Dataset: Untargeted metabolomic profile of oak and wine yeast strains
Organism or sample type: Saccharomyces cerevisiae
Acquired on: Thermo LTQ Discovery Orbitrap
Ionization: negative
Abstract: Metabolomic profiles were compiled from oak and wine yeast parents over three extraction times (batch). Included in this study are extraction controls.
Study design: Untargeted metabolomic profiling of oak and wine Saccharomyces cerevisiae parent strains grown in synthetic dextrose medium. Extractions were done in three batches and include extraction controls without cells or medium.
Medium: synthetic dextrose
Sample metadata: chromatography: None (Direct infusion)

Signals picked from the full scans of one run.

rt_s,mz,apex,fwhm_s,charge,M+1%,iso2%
23,699.867,4.2e4,7,-,-,-
24,220.888,7.9e5,19,-,-,-
24,159.007,1.3e5,19,-,-,-
24,78.967,2.9e4,9,-,-,-
24,230.950,6.6e4,15,-,-,-
24,308.928,6.6e4,13,-,-,-
24,150.948,5.2e4,22,-,-,-
25,298.865,3.6e4,4,-,-,-
25,235.042,3.2e4,8,-,-,-
26,134.974,7.3e4,4,-,-,-
26,344.824,3.5e4,6,-,-,-
26,308.838,3.0e4,12,-,-,-
27,147.068,4.0e4,4,-,-,-
27,274.868,2.9e4,4,-,-,-
27,94.981,2.8e6,12,-,-,-
27,76.970,9.4e5,15,-,-,-
27,160.950,2.7e5,13,-,-,-
27,116.960,2.2e5,12,-,-,-
27,342.826,1.7e5,12,-,-,-
27,115.017,1.3e5,18,-,-,-
27,318.901,9.9e4,13,-,-,-
27,358.800,7.5e4,12,-,-,-
27,196.963,6.6e4,13,-,-,-
28,254.875,1.9e5,18,-,-,-
28,222.886,1.1e5,14,-,-,-
28,366.845,5.7e4,7,-,-,-
28,360.840,4.1e4,10,-,-,-
28,680.329,3.1e4,4,-,-,-
28,295.265,3.0e4,4,-,-,-
29,399.749,4.0e4,10,-,-,-
29,323.190,3.3e4,6,-,-,-
29,79.958,3.1e4,4,-,-,-
29,225.008,4.7e4,22,-,-,-
30,253.218,2.7e4,4,-,-,-
30,137.028,1.8e6,28,-,-,-
30,118.943,2.6e4,4,-,-,-
31,699.865,3.8e4,4,-,-,-
31,248.870,2.6e4,3,-,-,-
31,486.018,4.0e4,3,-,-,-
31,298.864,3.4e4,3,-,-,-
32,219.068,3.3e4,8,-,-,-
33,304.925,2.6e4,4,-,-,-
33,66.086,2.1e4,7,-,-,-
33,250.907,3.1e4,6,-,-,-
33,196.795,2.6e4,14,-,-,-
34,366.845,5.8e4,8,-,-,-
34,269.249,5.0e4,4,-,-,-
35,382.818,3.3e4,8,-,-,-
35,318.121,3.3e4,4,-,-,-
35,195.777,2.8e4,4,-,-,-
35,87.508,2.2e4,5,-,-,-
36,113.025,2.8e4,4,-,-,-
36,222.927,3.9e4,2,-,-,-
36,274.868,3.9e4,5,-,-,-
36,76.964,3.0e4,5,-,-,-
37,171.140,4.4e4,7,-,-,-
37,308.837,2.9e4,3,-,-,-
38,311.296,4.7e4,38,-,-,-
38,216.125,3.2e4,9,-,-,-
39,323.190,3.4e4,7,-,-,-
39,422.843,2.4e4,4,-,-,-
40,162.961,3.6e4,6,-,-,-
41,76.963,2.3e4,3,-,-,-
42,317.775,2.8e4,3,-,-,-
